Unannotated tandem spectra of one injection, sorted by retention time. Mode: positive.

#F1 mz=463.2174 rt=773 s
mz	317.282	319.334	355.304	378.195	383.430	386.283	397.361	403.278	407.082	417.284	418.372	419.336	427.355	428.413	431.261	445.328	446.419	447.351
Intensity	65	58	114	62	95	56	82	63	633	418	121	55	221	151	131	1000	921	54

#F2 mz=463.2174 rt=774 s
mz	193.163	251.182	279.188	377.262	378.249	381.362	403.180	407.183	417.382	418.271	427.337	428.317	431.274	434.303	444.398	445.340	446.300	454.554
Intensity	54	51	76	53	52	67	64	518	540	86	110	100	80	56	63	1000	834	141

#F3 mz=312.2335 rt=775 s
mz	129.095	170.149	180.224	183.125	184.176	204.173	214.195	221.188	222.165	239.181	240.234	258.271	267.092	277.290	280.234	294.236	295.242
Intensity	34	61	33	34	46	106	42	97	387	51	185	30	297	137	68	386	1000

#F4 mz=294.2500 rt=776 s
mz	107.087	125.097	133.103	135.082	135.118	147.118	149.134	151.113	152.109	153.093	161.134	170.119	231.213	241.198	249.224	259.208	276.235	277.219
Intensity	67	54	78	49	60	49	49	124	82	70	80	434	115	80	64	222	64	1000

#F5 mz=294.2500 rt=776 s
mz	152.072	170.081	210.149	224.177	231.193	238.099	241.158	259.181	276.191	277.197
Intensity	36	705	231	103	37	45	96	240	985	1000

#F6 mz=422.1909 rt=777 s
mz	293.239	366.174	377.329	404.188	405.166
Intensity	40	41	67	283	1000

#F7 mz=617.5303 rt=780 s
mz	320.286	406.302	429.284	439.979	515.509	530.208	540.477	542.199	559.447	573.396	574.215	581.538	585.389	589.119	599.304	600.494	601.535	606.200
Intensity	146	114	91	165	92	78	96	141	98	159	160	199	179	92	1000	778	143	107

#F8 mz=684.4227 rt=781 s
mz	180.184	251.764	266.280	303.829	341.021	347.054	349.100	355.078	359.031	369.166	391.813	405.163	409.029	429.099	486.060	513.380
Intensity	51	55	67	60	108	58	477	102	321	1000	63	103	54	89	63	58

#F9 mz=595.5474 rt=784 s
mz	431.206	451.316	452.218	475.255	502.133	513.101	516.405	536.182	538.248	539.259	548.735	553.263	563.320	564.373	577.287	578.145	585.233	586.542
Intensity	138	266	236	157	177	169	142	197	803	338	154	360	135	266	893	1000	141	170

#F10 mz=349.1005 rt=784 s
mz	119.027	175.017	227.049	231.080	293.037	349.100
Intensity	174	427	79	104	597	1000

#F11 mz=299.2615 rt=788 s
mz	187.128	211.201	225.168	227.206	241.183	253.255	254.252	263.331	264.298	267.204	271.238	281.270	282.237
Intensity	82	37	51	208	39	90	51	89	128	154	33	1000	722

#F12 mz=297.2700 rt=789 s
mz	95.087	96.089	99.082	100.085	109.102	147.119	148.122	164.153	166.131	234.235	237.116	244.217	244.951	262.227	269.191	279.253	280.238	280.270
Intensity	126	62	106	49	104	89	170	62	46	54	47	162	54	189	52	68	1000	75

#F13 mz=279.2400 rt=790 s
mz	109.111	149.068	163.125	170.164	221.261	224.223	245.155	262.250	263.221
Intensity	35	42	36	31	109	49	753	93	1000

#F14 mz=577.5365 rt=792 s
mz	248.214	293.201	375.224	501.187	507.344	517.394	519.328	521.374	533.411	539.483	542.520	545.370	549.395	550.264	559.386	560.434	561.473	568.965
Intensity	46	62	45	126	45	163	80	78	122	69	88	140	63	49	1000	442	88	288

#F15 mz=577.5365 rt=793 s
mz	280.287	281.251	297.247	489.295	496.441	521.206	532.490	534.509	535.382	541.252	542.540	545.408	559.485	560.519	561.561	562.208	569.228	570.510
Intensity	88	67	115	89	86	83	100	84	79	143	153	85	1000	557	140	74	166	96

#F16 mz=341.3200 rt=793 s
mz	95.087	109.066	109.102	114.093	121.103	123.118	157.172	165.129	182.121	211.182	249.223	251.167	265.221	269.177	277.217	299.261	323.207	324.220
Intensity	289	290	334	202	255	320	245	277	197	306	272	701	230	1000	194	280	259	746

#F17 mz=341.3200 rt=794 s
mz	182.070	241.255	251.198	263.170	269.227	275.229	278.195	281.207	293.148	294.192	295.230	296.233	299.260	306.239	309.272	323.203	324.188	324.977
Intensity	118	40	134	34	107	32	145	134	321	59	101	1000	95	33	39	343	582	35

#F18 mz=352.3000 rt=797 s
mz	170.902	184.906	203.988	205.824	213.228	233.205	292.249	296.968	317.255	317.281	334.284	335.303
Intensity	574	635	703	694	719	738	1000	770	902	592	950	761

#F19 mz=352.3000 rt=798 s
mz	164.143	200.016	253.250	278.255	280.285	292.080	293.016	294.358	296.184	298.193	306.344	307.370	308.263	316.331	317.382	320.246	334.267	335.214
Intensity	50	50	62	129	111	137	66	294	151	62	172	137	92	168	193	426	1000	914

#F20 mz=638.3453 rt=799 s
mz	146.119	147.118	239.048	240.055	268.040	337.027	338.031	393.092	394.093	469.122	470.120	525.184	526.189	581.249	582.252
Intensity	66	128	59	33	171	320	177	319	248	40	68	131	523	136	1000

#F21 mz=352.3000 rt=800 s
mz	225.026	226.128	264.077	276.283	278.181	280.211	292.209	294.213	304.310	307.301	309.250	316.192	317.368	320.228	321.196	324.190	334.239	335.286
Intensity	86	49	45	66	72	118	294	368	54	92	72	74	140	498	58	140	1000	995

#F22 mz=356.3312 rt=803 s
mz	207.181	217.116	219.259	237.214	238.257	253.145	267.103	283.314	284.230	301.245	310.342	318.353	321.390	324.318	328.096	336.226	338.314	339.273
Intensity	52	63	47	129	80	76	56	172	960	67	72	429	67	111	60	69	1000	544

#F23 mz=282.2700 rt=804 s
mz	95.086	157.143	162.981	197.118	223.235	227.898	247.236	265.246	280.261	282.272
Intensity	13	12	11	10	17	10	106	158	10	1000

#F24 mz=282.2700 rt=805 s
mz	245.238	246.241	247.241	264.257	265.249
Intensity	64	33	422	108	1000

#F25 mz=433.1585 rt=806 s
mz	91.055	98.985	133.103	147.119	151.017	159.082	161.135	163.017	181.028	189.166	215.146	223.054	226.989	245.000	279.117	321.032	377.096	433.159
Intensity	6	16	6	91	10	7	10	10	6	17	18	28	10	164	29	64	112	1000

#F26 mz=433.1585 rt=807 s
mz	215.130	223.034	244.999	271.246	279.105	321.009	335.192	377.100	415.345	416.267
Intensity	111	99	137	39	323	359	78	1000	54	35

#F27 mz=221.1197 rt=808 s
mz	95.109	109.057	123.035	161.090	165.034	179.179	203.061
Intensity	57	63	47	373	126	81	1000

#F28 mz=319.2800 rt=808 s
mz	123.136	133.151	151.138	166.856	177.209	209.159	231.211	245.244	251.252	257.297	263.276	273.328	277.257	283.127	287.285	291.339	302.297	310.027
Intensity	323	167	943	112	132	300	567	461	206	421	638	559	1000	232	798	376	475	299

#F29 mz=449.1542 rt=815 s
mz	99.027	114.093	120.984	147.119	179.050	197.006	260.995	271.208	288.235	289.220	306.247	336.234	337.028	393.091	397.314	414.341	415.325	432.352
Intensity	164	48	93	91	98	43	245	38	38	60	44	41	441	1000	50	474	572	662

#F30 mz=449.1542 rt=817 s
mz	393.100	414.372	415.335	431.347	432.339
Intensity	1000	109	47	69	488

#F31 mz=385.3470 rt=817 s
mz	90.077	95.086	109.103	119.087	121.103	131.108	145.089	175.150	183.100	185.155	205.161	231.160	297.223	311.237	339.272	367.266
Intensity	255	541	365	267	398	475	221	257	270	1000	366	324	331	214	683	852

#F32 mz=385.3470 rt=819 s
mz	185.143	269.069	280.238	285.286	295.027	297.308	298.350	299.189	313.188	325.143	329.207	339.214	340.267	341.174	349.323	353.232	367.244	368.276
Intensity	127	47	665	61	91	45	53	58	219	71	89	94	73	59	80	60	1000	115

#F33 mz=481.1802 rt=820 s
mz	165.033	181.028	195.044	283.112	313.123	369.054	369.186	425.117	481.180
Intensity	90	43	458	39	104	107	135	1000	431

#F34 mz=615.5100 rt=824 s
mz	318.265	319.172	348.221	355.923	357.397	416.721	553.625	557.308	559.229	572.283	573.547	583.362	585.357	597.440	598.391	599.732	606.361	607.060
Intensity	499	121	89	112	95	91	115	373	100	97	117	108	134	699	1000	196	103	166

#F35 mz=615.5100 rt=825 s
mz	318.166	319.112	320.288	336.311	358.132	499.911	503.325	539.540	552.433	556.451	557.389	559.120	561.353	584.543	592.944	597.729	598.499	605.861
Intensity	400	98	82	129	82	77	101	141	121	171	299	115	86	85	81	847	1000	156

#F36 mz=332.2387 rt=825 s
mz	95.087	109.102	116.054	119.087	123.118	173.134	175.018	176.021	199.172	203.942	261.224	276.075	278.250	279.235	290.250	296.262	314.250	315.234
Intensity	141	166	618	239	191	131	370	250	148	191	479	164	144	1000	153	241	204	268

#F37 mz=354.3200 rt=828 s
mz	103.076	116.054	248.940	264.202	280.261	318.244
Intensity	598	127	73	57	76	1000

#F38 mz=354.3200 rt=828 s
mz	103.097	175.137	267.046	280.275	281.344	282.163	296.231	308.282	309.242	318.235	319.228	336.233	337.248
Intensity	259	110	31	67	44	60	46	36	92	1000	37	311	166

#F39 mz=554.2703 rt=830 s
mz	278.232	294.166	313.289	452.286	453.171	468.237	480.215	482.726	487.537	491.579	494.367	498.407	499.223	510.311	519.552	536.373	537.285	546.040
Intensity	46	71	51	427	1000	106	84	87	56	57	121	150	184	57	53	218	335	95

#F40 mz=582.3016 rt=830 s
mz	165.033	195.044	313.123	369.053	369.186	425.116	481.180
Intensity	45	291	57	72	100	1000	960

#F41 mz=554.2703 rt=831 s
mz	218.168	278.120	355.207	451.157	452.141	453.125	480.296	481.361	482.423	495.727	498.206	499.037	519.581	520.496	522.217	536.317	537.403	545.024
Intensity	59	59	57	78	446	1000	105	116	77	95	221	476	109	92	141	350	439	143

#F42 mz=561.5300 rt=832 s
mz	401.373	403.381	404.384	416.392	417.396	418.399	431.412	432.415	446.431	509.467	526.495	527.479	544.505	561.532
Intensity	41	53	70	42	186	307	103	163	30	103	445	382	1000	277

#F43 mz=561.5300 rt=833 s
mz	281.241	404.472	417.393	418.409	432.411	505.195	509.464	526.525	527.513	543.607	544.502
Intensity	42	38	57	111	47	52	37	402	62	68	1000

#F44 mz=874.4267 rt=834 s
mz	95.087	97.102	109.102	114.093	117.011	123.118	128.108	137.134	147.118	163.150	245.229	263.239	280.266	509.096	539.104	565.157	595.169	874.424
Intensity	226	129	374	171	1000	160	116	127	113	161	738	769	633	306	385	770	629	155

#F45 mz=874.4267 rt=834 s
mz	245.287	263.226	280.217	426.344	509.057	539.120	565.258	595.179
Intensity	110	159	577	37	96	389	136	1000

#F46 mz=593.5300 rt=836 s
mz	105.966	130.021	146.061	152.171	173.861	180.975	194.088	282.172	309.329	310.313	327.339	334.221	416.461	416.815	453.445	535.960	538.142
Intensity	99	94	536	77	91	78	91	95	96	415	269	177	92	101	109	92	1000

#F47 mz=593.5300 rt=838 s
mz	296.279	297.265	327.404	343.852	376.254	451.359	515.618	533.379	534.685	535.406	536.402	537.380	538.297	552.878	558.408	575.522	576.466	577.287
Intensity	142	215	249	153	141	182	159	137	137	1000	168	208	935	135	455	757	467	287

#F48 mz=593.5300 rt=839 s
mz	309.381	310.379	362.256	406.093	420.707	451.292	523.518	535.345	538.048	551.443	562.211	564.308	575.496	576.439	577.182	582.011	584.164	585.256
Intensity	669	257	264	187	165	302	238	711	1000	129	198	149	808	778	224	226	165	395

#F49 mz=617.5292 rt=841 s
mz	320.307	490.545	559.548	581.495	582.628	599.525	600.463
Intensity	1000	32	40	104	46	292	161

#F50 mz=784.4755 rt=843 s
mz	280.331	368.283	487.302	728.355	741.361	749.338	766.309	767.416
Intensity	116	176	68	1000	36	31	186	146

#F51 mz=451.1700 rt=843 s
mz	165.033	175.017	199.039	231.081	245.000	260.995	261.999	263.000	321.032	331.134	339.043	369.186	377.095	387.197	394.093	395.105	433.159	451.167
Intensity	166	46	78	61	108	141	65	64	41	618	113	43	308	332	78	1000	251	409

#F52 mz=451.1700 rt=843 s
mz	387.205	394.149	395.101	433.223
Intensity	121	184	1000	107

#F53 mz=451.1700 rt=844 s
mz	387.203	393.164	394.144	395.118	433.181
Intensity	105	38	198	1000	119

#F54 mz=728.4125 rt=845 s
mz	245.239	263.145	280.198	393.039	449.087
Intensity	90	133	1000	197	688

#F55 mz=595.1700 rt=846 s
mz	117.011	147.119	393.090	407.010	509.094	539.106	565.158	595.168
Intensity	631	20	48	203	105	77	182	1000

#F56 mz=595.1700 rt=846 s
mz	407.021	509.065	539.124	565.134
Intensity	93	38	1000	246

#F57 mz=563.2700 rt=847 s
mz	148.184	258.994	331.134	338.001	366.411	369.186	434.199	472.231	507.201
Intensity	151	126	159	124	117	1000	140	126	295

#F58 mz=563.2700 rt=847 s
mz	331.150	369.179	387.222	417.382	418.502	434.320	447.269	465.151	507.181	510.615	517.383	518.288	526.848	527.569	528.559	544.515	545.455	546.500
Intensity	146	356	316	56	56	121	115	88	828	66	115	359	64	244	133	95	1000	261

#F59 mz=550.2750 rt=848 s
mz	318.214	336.224	337.026	393.090	449.153	532.409
Intensity	86	73	54	696	1000	312

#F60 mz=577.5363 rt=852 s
mz	182.176	280.302	297.977	362.326	434.311	435.363	437.308	467.185	493.163	519.302	541.558	542.638	545.433	547.455	549.422	559.608	560.590	568.911
Intensity	74	119	221	93	79	145	96	491	77	331	110	263	96	164	119	1000	388	126

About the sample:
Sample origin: Mus musculus
MS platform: LTQ Orbitrap Velos
Preparation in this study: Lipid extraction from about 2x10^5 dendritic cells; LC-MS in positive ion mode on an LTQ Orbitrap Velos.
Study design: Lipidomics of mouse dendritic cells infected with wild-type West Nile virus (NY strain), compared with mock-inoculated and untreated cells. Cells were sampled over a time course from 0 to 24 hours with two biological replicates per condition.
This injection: material: dendritic cells; treatment: untreated; method: lipidomics, positive mode, LTQ Orbitrap Velos; time: 0 h
Project: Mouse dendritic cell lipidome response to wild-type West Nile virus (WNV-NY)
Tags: omics, proteomics, West Nile virus
Accession: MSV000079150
